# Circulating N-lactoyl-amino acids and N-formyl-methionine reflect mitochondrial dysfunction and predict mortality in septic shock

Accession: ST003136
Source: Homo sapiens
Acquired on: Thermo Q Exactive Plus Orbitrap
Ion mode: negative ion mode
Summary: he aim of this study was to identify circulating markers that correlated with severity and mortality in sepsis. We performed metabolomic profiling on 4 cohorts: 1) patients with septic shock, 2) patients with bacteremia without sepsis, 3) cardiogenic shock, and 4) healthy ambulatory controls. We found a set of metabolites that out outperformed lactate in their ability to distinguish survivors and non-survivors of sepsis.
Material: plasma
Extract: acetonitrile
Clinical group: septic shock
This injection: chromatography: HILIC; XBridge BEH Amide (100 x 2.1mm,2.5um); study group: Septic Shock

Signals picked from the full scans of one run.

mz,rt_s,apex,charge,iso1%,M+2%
616.082,113,9.4e4,-,-,-
315.042,113,8.4e4,-,-,-
465.227,113,8.2e4,-,-,-
181.995,113,8.2e4,-,-,-
251.202,113,7.8e4,-,-,-
243.056,114,1.2e6,1,10,-
193.051,114,4.8e5,-,-,-
211.030,114,4.6e5,-,-,-
113.097,114,4.4e5,-,-,-
208.007,114,3.1e5,-,-,-
405.206,114,3.0e5,1,18,-
171.103,114,2.7e5,-,-,-
231.160,114,2.5e5,-,-,-
452.279,114,2.4e5,-,-,-
108.020,114,2.3e5,-,-,-
213.045,114,2.1e5,-,-,-
164.986,114,1.8e5,-,-,-
516.549,114,1.8e5,-,-,-
140.969,114,1.5e5,-,-,-
554.129,114,1.4e5,-,-,-
238.075,114,1.3e5,-,-,-
239.093,114,1.3e5,-,-,-
133.051,114,1.3e5,-,-,-
381.155,114,1.0e5,-,-,-
293.088,114,9.1e4,-,-,-
114.038,114,8.7e4,-,-,-
833.518,114,7.7e4,-,-,-
321.138,114,7.6e4,-,-,-
612.143,115,2.7e5,-,-,-
631.114,115,2.0e5,-,-,-
168.981,115,1.7e5,-,-,-
160.040,115,1.7e5,-,-,-
235.045,115,1.2e5,-,-,-
236.038,115,1.1e5,-,-,-
275.186,115,1.0e5,-,-,-
117.019,115,1.0e5,-,-,-
212.006,115,7.8e4,-,-,-
519.155,116,1.3e6,-,-,-
374.082,116,1.3e6,1,18,-
434.045,116,6.6e5,-,-,-
517.176,116,3.7e5,-,-,-
523.044,116,3.7e5,1,19,-
362.042,116,3.1e5,-,-,-
254.982,116,2.2e5,-,-,-
517.200,116,2.1e5,-,-,-
457.051,116,1.3e5,-,-,-
149.061,116,1.2e5,-,-,-
222.023,116,1.1e5,-,-,-
414.073,116,8.6e4,-,-,-
477.282,116,8.6e4,-,-,-
563.077,116,7.9e4,-,-,-
469.143,116,6.9e4,-,-,-
516.189,117,6.4e5,-,-,-
87.045,117,5.6e5,-,-,-
632.204,117,3.5e5,1,43,-
221.067,117,3.5e5,-,-,-
188.072,117,2.8e5,-,-,-
90.986,117,2.6e5,-,-,-
221.039,117,2.3e5,-,-,-
601.172,117,2.0e5,-,-,-
568.082,117,9.2e4,-,-,-
678.209,117,8.7e4,-,-,-
209.046,117,7.2e4,-,-,-
228.132,117,6.3e4,-,-,-
401.164,117,6.3e4,-,-,-
127.076,119,5.9e5,-,-,-
119.035,119,5.2e5,-,-,-
161.046,119,3.9e5,-,-,-
552.132,119,2.6e5,-,-,-
251.967,119,2.6e5,-,-,-
333.091,119,1.7e5,-,-,-
233.027,119,1.7e5,-,-,-
682.149,119,1.2e5,-,-,-
455.055,120,1.3e6,1,16,-
398.971,120,7.4e5,1,19,-
239.060,120,5.3e5,-,-,-
107.050,120,4.4e5,-,-,-
179.038,120,4.0e5,-,-,-
223.055,120,3.8e5,-,-,-
283.076,120,3.6e5,-,-,-
190.033,120,3.5e5,-,-,-
253.965,120,2.6e5,-,-,-
516.094,120,1.6e5,-,-,-
448.210,120,1.5e5,-,-,-
299.214,120,1.3e5,-,-,-
516.537,120,1.2e5,-,-,-
330.075,120,1.1e5,-,-,-
347.171,120,1.1e5,-,-,-
277.093,120,1.0e5,-,-,-
219.023,120,9.1e4,-,-,-
391.285,120,7.6e4,-,-,-
213.008,120,7.1e4,-,-,-
90.986,121,3.7e5,-,-,-
516.208,121,3.7e5,-,-,-
287.086,121,1.6e5,-,-,-
90.693,121,1.5e5,-,-,-
474.174,121,1.5e5,-,-,-
377.109,121,1.5e5,-,-,-
136.991,121,1.2e5,-,-,-
696.199,121,1.1e5,-,-,-
167.065,121,9.4e4,-,-,-
158.939,121,8.9e4,-,-,-
166.062,121,7.0e4,-,-,-
191.094,121,6.5e4,-,-,-
179.035,122,1.3e6,1,12,-
299.060,122,6.8e5,-,-,-
299.069,122,3.6e5,-,-,-
227.129,122,3.5e5,-,-,-
594.199,122,1.8e5,-,-,-
277.002,122,1.5e5,-,-,-
423.137,122,1.4e5,-,-,-
461.099,122,1.3e5,-,-,-
94.030,122,1.3e5,-,-,-
141.067,122,1.2e5,-,-,-
602.347,122,1.1e5,-,-,-
149.777,122,7.6e4,-,-,-
302.037,122,7.4e4,-,-,-
389.270,122,7.3e4,-,-,-
148.049,122,7.2e4,-,-,-
384.062,122,7.1e4,-,-,-
123.971,122,7.0e4,-,-,-
96.415,122,7.0e4,-,-,-
78.919,123,8.2e5,-,-,-
256.053,123,4.6e5,-,-,-
233.029,123,2.1e5,-,-,-
439.064,123,1.7e5,-,-,-
108.046,123,1.3e5,-,-,-
613.147,123,1.1e5,-,-,-
167.060,123,9.2e4,-,-,-
303.046,123,9.1e4,-,-,-
516.026,123,8.9e4,-,-,-
90.010,123,6.3e4,-,-,-
299.028,124,1.1e6,-,-,-
299.032,124,1.0e6,-,-,-
139.059,124,3.6e5,-,-,-
885.550,124,3.4e5,-,-,-
299.223,124,2.0e5,-,-,-
330.072,124,1.6e5,-,-,-
242.176,124,1.6e5,-,-,-
167.851,124,1.3e5,-,-,-
224.763,124,9.5e4,-,-,-
73.030,125,6.2e5,-,-,-
298.874,125,3.0e5,-,-,-
515.767,125,2.1e5,3,121,-
198.041,125,1.8e5,-,-,-
92.051,125,1.4e5,-,-,-
211.061,125,1.3e5,-,-,-
295.122,125,8.4e4,-,-,-
115.004,127,7.6e5,-,-,-
598.160,127,2.5e5,1,55,-
167.071,127,2.3e5,-,-,-
336.661,127,1.6e5,-,-,-
169.850,127,1.6e5,-,-,-
235.084,127,1.4e5,-,-,-
117.019,127,1.1e5,-,-,-
255.074,127,1.0e5,-,-,-
301.683,127,9.0e4,-,-,-
489.056,127,8.6e4,-,-,-
214.018,128,1.3e6,1,8,6
332.088,128,7.6e5,-,-,-
516.126,128,7.0e5,-,-,-
147.045,128,6.8e5,-,-,-
462.222,128,5.3e5,-,-,-
127.040,128,3.8e5,-,-,-
382.965,128,3.5e5,-,-,-
140.919,128,3.4e5,-,-,-
74.763,128,3.2e5,-,-,-
520.156,128,2.8e5,-,-,-
129.041,128,2.8e5,-,-,-
255.070,128,2.5e5,-,-,-
136.040,128,2.3e5,-,-,-
367.140,128,2.3e5,-,-,-
445.090,128,2.0e5,-,-,-
257.061,128,1.9e5,-,-,-
339.002,128,1.9e5,-,-,-
317.099,128,1.8e5,-,-,-
125.036,128,1.6e5,-,-,-
415.057,128,1.5e5,-,-,-
514.071,128,1.5e5,-,-,-
186.023,128,1.4e5,-,-,-
222.765,128,1.2e5,-,-,-
516.289,128,1.2e5,-,-,-
557.132,128,1.2e5,-,-,-
90.693,128,1.2e5,-,-,-
200.129,128,1.0e5,-,-,-
565.361,128,8.9e4,-,-,-
310.953,128,8.8e4,-,-,-
156.013,128,8.5e4,-,-,-
516.197,129,8.7e5,-,-,-
598.080,129,8.6e5,-,-,-
596.082,129,7.8e5,1,25,-
447.206,129,5.0e5,-,-,-
120.045,129,3.1e5,-,-,-
119.050,129,2.7e5,-,-,-
142.917,129,2.6e5,-,-,-
682.218,129,2.4e5,1,49,-
337.004,129,1.8e5,-,-,-
258.055,129,1.6e5,-,-,-
303.681,129,1.1e5,-,-,-
400.056,129,9.4e4,-,-,-
